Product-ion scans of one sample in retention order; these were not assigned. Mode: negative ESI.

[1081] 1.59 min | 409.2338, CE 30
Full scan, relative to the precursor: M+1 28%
peak_mz = { 136.9166, 157.0788, 283.2422, 313.2171, 327.2313, 390.8615, 391.2326, 398.1482, 409.2385 };
h = { 4, 4, 47, 27, 100, 6, 81, 5, 46 };

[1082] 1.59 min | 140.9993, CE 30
peak_mz = { 110.0836, 139.4879 };
h = { 97, 100 };

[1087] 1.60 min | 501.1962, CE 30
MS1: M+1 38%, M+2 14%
peak_mz = { 84.0709, 129.0045, 154.9456, 172.9563, 188.9362, 203.2246, 283.2417, 322.7213, 327.2305 };
h = { 3, 3, 69, 100, 3, 3, 17, 4, 29 };

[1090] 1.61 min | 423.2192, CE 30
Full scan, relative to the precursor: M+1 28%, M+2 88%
peak_mz = { 72.9916, 149.1091, 257.2584, 283.2426, 314.8000, 327.2299 };
h = { 14, 11, 11, 42, 10, 100 };

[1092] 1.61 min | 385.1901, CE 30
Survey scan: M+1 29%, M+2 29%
peak_mz = { 182.1668, 287.9498, 327.2307, 330.1794, 385.1900 };
h = { 6, 8, 14, 6, 100 };

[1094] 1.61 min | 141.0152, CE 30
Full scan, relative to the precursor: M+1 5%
peak_mz = { 73.5465, 80.6032, 82.4137, 128.3731, 141.0186 };
h = { 78, 71, 75, 78, 100 };

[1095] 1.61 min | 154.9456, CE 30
peak_mz = { 154.9457 };
h = { 100 };

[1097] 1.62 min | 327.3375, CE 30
peak_mz = { 121.1009, 177.1624, 229.1945, 249.1843, 283.2419, 283.2773 };
h = { 4, 4, 22, 4, 100, 4 };

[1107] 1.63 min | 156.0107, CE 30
peak_mz = { 79.9794, 92.0489, 156.0108 };
h = { 2, 51, 100 };

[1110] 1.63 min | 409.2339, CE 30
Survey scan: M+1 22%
peak_mz = { 283.2428, 327.2299, 391.2336 };
h = { 28, 55, 100 };

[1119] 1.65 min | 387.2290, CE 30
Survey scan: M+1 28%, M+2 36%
peak_mz = { 100.0053, 141.0154, 197.9538, 197.9726, 224.8371 };
h = { 24, 45, 100, 46, 26 };

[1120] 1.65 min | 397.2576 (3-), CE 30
peak_mz = { 72.9134, 74.5781, 160.8883, 199.4982, 219.2111, 229.8093, 254.9053, 314.8718, 336.9106, 378.8641, 444.9971, 735.7518, 1131.9763 };
h = { 10, 10, 9, 40, 10, 10, 100, 47, 14, 42, 11, 11, 10 };

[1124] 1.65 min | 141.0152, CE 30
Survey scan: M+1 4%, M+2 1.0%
peak_mz = { 111.3143 };
h = { 100 };

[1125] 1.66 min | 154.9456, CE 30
peak_mz = { 72.9912, 154.9456 };
h = { 1, 100 };

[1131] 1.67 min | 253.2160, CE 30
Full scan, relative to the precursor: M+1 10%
peak_mz = { 197.8212, 253.2159 };
h = { 2, 100 };

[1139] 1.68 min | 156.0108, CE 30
peak_mz = { 92.0489, 156.0107 };
h = { 52, 100 };

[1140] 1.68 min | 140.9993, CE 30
peak_mz = { 132.4289 };
h = { 100 };

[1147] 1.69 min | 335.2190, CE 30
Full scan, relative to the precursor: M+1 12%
peak_mz = { 253.2160, 335.2197 };
h = { 100, 15 };

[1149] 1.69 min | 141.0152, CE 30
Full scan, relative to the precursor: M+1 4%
peak_mz = { 76.4378, 115.0011, 116.1176 };
h = { 100, 84, 91 };

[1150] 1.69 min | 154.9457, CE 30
peak_mz = { 72.9917, 154.9456 };
h = { 1, 100 };

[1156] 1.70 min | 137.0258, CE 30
peak_mz = { 76.9684, 87.8569, 94.9789, 113.4006, 122.6045 };
h = { 11, 9, 100, 10, 9 };

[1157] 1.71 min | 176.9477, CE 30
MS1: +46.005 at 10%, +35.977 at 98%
peak_mz = { 94.9790, 156.9413, 158.9365, 176.9479 };
h = { 12, 100, 9, 16 };

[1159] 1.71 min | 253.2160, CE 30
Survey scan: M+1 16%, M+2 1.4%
peak_mz = { 253.1368, 253.2160, 253.2779 };
h = { 1, 100, 1 };

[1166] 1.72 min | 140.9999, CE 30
peak_mz = { 97.4586, 128.9102, 133.9058 };
h = { 83, 94, 100 };

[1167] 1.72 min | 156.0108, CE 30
peak_mz = { 78.9716, 79.9793, 92.0489, 156.0108 };
h = { 2, 2, 46, 100 };

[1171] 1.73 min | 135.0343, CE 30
peak_mz = { 120.4824 };
h = { 100 };

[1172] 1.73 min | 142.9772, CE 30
peak_mz = { 70.7734, 81.8619, 91.5689, 142.9772 };
h = { 54, 53, 52, 100 };

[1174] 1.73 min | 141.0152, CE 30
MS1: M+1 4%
peak_mz = { 91.9971, 93.2256, 107.0402, 141.0179 };
h = { 96, 86, 100, 91 };

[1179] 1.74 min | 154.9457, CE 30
peak_mz = { 72.9914, 154.9456 };
h = { 1, 100 };

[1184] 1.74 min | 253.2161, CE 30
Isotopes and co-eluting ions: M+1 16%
peak_mz = { 253.1552, 253.2160, 253.2955 };
h = { 1, 100, 1 };

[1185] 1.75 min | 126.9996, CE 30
peak_mz = { 104.5876, 118.9420, 122.8117 };
h = { 76, 100, 80 };

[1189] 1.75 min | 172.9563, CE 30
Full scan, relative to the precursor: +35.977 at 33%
peak_mz = { 154.9456, 172.9563 };
h = { 100, 20 };

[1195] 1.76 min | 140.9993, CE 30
peak_mz = { 85.7552, 87.5611 };
h = { 100, 92 };

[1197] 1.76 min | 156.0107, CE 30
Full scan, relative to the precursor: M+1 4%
peak_mz = { 78.9718, 79.9793, 92.0489, 156.0108 };
h = { 2, 3, 43, 100 };

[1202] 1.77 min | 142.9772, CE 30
peak_mz = { 142.9774, 143.0233, 143.0343, 143.1057 };
h = { 28, 100, 22, 19 };

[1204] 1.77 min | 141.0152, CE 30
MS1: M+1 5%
peak_mz = { 96.8351, 129.3233, 141.0184 };
h = { 57, 50, 100 };

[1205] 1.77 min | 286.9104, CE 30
peak_mz = { 214.9128, 232.9234 };
h = { 8, 100 };

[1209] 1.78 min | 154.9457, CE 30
peak_mz = { 85.8862, 132.9376, 154.9457 };
h = { 1, 1, 100 };

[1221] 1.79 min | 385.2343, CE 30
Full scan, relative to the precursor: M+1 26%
peak_mz = { 196.8027, 259.2427, 303.2316, 385.2346 };
h = { 4, 8, 100, 16 };

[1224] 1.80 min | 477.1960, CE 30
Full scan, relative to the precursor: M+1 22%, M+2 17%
peak_mz = { 154.9456, 172.9563, 303.2317 };
h = { 78, 100, 42 };

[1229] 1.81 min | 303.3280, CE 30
peak_mz = { 83.0485, 197.8908, 205.1947, 231.2106, 259.2420, 285.2206 };
h = { 5, 7, 27, 9, 100, 15 };

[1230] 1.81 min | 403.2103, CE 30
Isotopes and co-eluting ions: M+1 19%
peak_mz = { 98.9702, 199.1749, 259.2422, 303.2315, 303.2697, 305.2379 };
h = { 36, 8, 9, 100, 4, 4 };

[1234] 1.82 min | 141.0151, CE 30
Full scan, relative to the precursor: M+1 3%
peak_mz = { 77.7511, 95.6103, 101.2704, 124.8056, 125.7738, 129.1655, 141.0189 };
h = { 87, 85, 75, 93, 90, 79, 100 };

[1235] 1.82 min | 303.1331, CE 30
peak_mz = { 205.1946, 231.2104, 259.2423, 285.2203 };
h = { 25, 7, 100, 7 };

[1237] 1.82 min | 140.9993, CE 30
peak_mz = { 80.0266, 83.9255, 115.3700 };
h = { 75, 100, 98 };

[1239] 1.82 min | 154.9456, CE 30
peak_mz = { 86.0922, 154.9457 };
h = { 1, 100 };

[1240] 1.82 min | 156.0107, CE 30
peak_mz = { 78.9716, 79.9795, 92.0489, 156.0108 };
h = { 2, 4, 47, 100 };

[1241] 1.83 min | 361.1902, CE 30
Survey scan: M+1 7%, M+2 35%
peak_mz = { 168.8175, 198.2497, 207.8431, 259.2428, 274.8833, 303.2312, 361.1899 };
h = { 6, 19, 6, 6, 6, 57, 100 };

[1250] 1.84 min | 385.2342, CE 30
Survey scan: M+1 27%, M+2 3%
peak_mz = { 259.2428, 303.2315, 385.2342 };
h = { 9, 100, 14 };

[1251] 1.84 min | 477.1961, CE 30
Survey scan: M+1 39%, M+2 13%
peak_mz = { 154.9454, 172.9563, 303.2320, 394.8491 };
h = { 65, 100, 52, 7 };

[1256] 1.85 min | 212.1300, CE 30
peak_mz = { 92.0489, 134.0265, 136.0420, 140.9997, 146.0957, 148.1115, 156.0107, 212.1329 };
h = { 30, 6, 24, 34, 50, 100, 23, 8 };

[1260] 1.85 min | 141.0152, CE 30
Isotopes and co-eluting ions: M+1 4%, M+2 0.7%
peak_mz = { 100.5919, 123.1423, 127.4564, 141.0185 };
h = { 88, 97, 89, 100 };

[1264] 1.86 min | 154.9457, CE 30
peak_mz = { 72.9913, 154.9456 };
h = { 1, 100 };

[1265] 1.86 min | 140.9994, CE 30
peak_mz = { 77.6447, 86.2960, 127.4224, 133.8943 };
h = { 97, 76, 87, 100 };

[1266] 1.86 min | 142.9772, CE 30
peak_mz = { 71.0504, 75.8782, 84.0669, 84.0841, 98.0724, 105.9415, 140.1708, 142.9764 };
h = { 87, 84, 75, 74, 100, 81, 83, 95 };

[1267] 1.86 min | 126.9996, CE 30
peak_mz = { 82.0916 };
h = { 100 };

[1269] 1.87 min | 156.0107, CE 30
peak_mz = { 78.9719, 79.9796, 92.0489, 156.0108 };
h = { 2, 2, 45, 100 };

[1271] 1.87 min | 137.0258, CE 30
peak_mz = { 76.9684, 94.9789, 110.1360 };
h = { 15, 100, 8 };

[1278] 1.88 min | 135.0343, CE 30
peak_mz = { 82.9865, 84.4421, 116.2694, 123.4000, 130.0384, 133.2325 };
h = { 93, 76, 88, 83, 83, 100 };

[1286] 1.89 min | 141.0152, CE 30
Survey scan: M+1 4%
peak_mz = { 81.1223, 96.6027, 97.6470, 141.0191 };
h = { 62, 68, 65, 100 };

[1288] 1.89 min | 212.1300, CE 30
peak_mz = { 92.0489, 134.0264, 136.0419, 140.9998, 146.0956, 148.1114, 156.0107 };
h = { 34, 6, 22, 33, 47, 100, 23 };

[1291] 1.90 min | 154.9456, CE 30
peak_mz = { 72.9912, 154.9456 };
h = { 1, 100 };

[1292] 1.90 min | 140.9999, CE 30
peak_mz = { 74.4111, 117.6766 };
h = { 100, 100 };

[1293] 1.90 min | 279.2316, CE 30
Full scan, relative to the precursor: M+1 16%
peak_mz = { 279.1381, 279.2314, 279.2880, 279.3040 };
h = { 1, 100, 1, 1 };

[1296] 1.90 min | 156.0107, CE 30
peak_mz = { 78.9718, 79.9795, 92.0489, 156.0107 };
h = { 2, 2, 45, 100 };

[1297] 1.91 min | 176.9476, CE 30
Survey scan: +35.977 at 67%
peak_mz = { 94.9789, 156.9413, 158.9372, 176.9475 };
h = { 12, 100, 11, 17 };

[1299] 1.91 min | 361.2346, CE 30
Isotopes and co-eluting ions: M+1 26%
peak_mz = { 279.2316, 361.2345 };
h = { 100, 17 };

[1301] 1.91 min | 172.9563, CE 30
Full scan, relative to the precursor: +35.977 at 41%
peak_mz = { 154.9456, 172.9563 };
h = { 100, 20 };

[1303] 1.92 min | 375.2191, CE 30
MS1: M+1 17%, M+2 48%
peak_mz = { 279.2315 };
h = { 100 };

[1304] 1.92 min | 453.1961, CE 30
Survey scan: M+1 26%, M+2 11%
peak_mz = { 154.9457, 172.9563, 279.2323 };
h = { 80, 100, 23 };

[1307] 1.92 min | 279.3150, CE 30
peak_mz = { 196.8313 };
h = { 100 };

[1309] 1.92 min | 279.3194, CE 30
peak_mz = { 261.2221 };
h = { 100 };

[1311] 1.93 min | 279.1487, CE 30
peak_mz = { 279.1364, 279.2315, 279.3051 };
h = { 1, 100, 1 };

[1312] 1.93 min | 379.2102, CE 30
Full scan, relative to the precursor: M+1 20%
peak_mz = { 98.9702, 279.2315, 280.2342, 281.2373 };
h = { 61, 100, 6, 9 };

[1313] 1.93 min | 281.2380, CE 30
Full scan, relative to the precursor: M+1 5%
peak_mz = { 70.3076, 281.2380 };
h = { 1, 100 };

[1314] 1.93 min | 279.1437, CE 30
peak_mz = { 279.1747, 279.2314, 279.2888, 279.3066 };
h = { 1, 100, 1, 1 };

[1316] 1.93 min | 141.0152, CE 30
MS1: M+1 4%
peak_mz = { 90.3838, 92.8028, 96.1693, 99.6882, 141.0182 };
h = { 97, 91, 91, 97, 100 };

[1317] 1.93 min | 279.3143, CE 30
peak_mz = { 196.7373 };
h = { 100 };

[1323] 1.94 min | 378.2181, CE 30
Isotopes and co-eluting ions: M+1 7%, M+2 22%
peak_mz = { 279.2314, 280.2350 };
h = { 33, 100 };

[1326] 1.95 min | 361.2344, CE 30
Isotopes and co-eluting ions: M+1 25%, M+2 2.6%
peak_mz = { 279.2315, 361.2346 };
h = { 100, 13 };

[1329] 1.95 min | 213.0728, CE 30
peak_mz = { 92.0489, 93.0522, 136.0423, 137.0459, 140.9997, 142.0029, 147.0993, 148.1117, 149.1150, 156.0107, 157.0138, 213.0767 };
h = { 2, 2, 1, 1, 2, 2, 5, 1, 10, 1, 2, 100 };

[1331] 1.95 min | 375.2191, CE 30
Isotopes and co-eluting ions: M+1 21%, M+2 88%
peak_mz = { 279.2315 };
h = { 100 };

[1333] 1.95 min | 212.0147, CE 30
peak_mz = { 92.0489, 134.0266, 136.0421, 140.9996, 146.0957, 148.1115, 156.0108 };
h = { 31, 5, 21, 31, 50, 100, 24 };

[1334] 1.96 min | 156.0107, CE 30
peak_mz = { 78.9717, 79.9797, 92.0488, 156.0108 };
h = { 4, 2, 47, 100 };

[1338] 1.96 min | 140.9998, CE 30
peak_mz = { 98.9537, 109.9861 };
h = { 92, 100 };

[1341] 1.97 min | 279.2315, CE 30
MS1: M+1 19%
peak_mz = { 279.2316, 279.3064 };
h = { 100, 1 };

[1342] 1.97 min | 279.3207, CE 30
peak_mz = { 279.1376, 279.2316, 279.3051 };
h = { 1, 100, 1 };

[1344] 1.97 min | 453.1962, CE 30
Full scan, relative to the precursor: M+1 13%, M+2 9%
peak_mz = { 110.0912, 154.9457, 172.9563, 279.2309, 288.8374, 306.0317, 356.3492 };
h = { 3, 71, 100, 29, 3, 4, 3 };

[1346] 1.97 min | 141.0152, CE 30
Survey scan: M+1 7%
peak_mz = { 93.6241, 100.9521 };
h = { 73, 100 };

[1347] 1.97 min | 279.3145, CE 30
peak_mz = { 261.2215 };
h = { 100 };

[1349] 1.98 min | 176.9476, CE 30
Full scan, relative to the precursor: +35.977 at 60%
peak_mz = { 94.9789, 156.9413, 158.9374, 176.9472 };
h = { 14, 100, 11, 22 };

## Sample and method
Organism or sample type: Homo sapiens
Instrument: Thermo Q Exactive Plus Orbitrap
Time: time point 4
Method: CSH, negative mode
Material: jejunum lumen supernatant
Sample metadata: factor: Time point 4
Project: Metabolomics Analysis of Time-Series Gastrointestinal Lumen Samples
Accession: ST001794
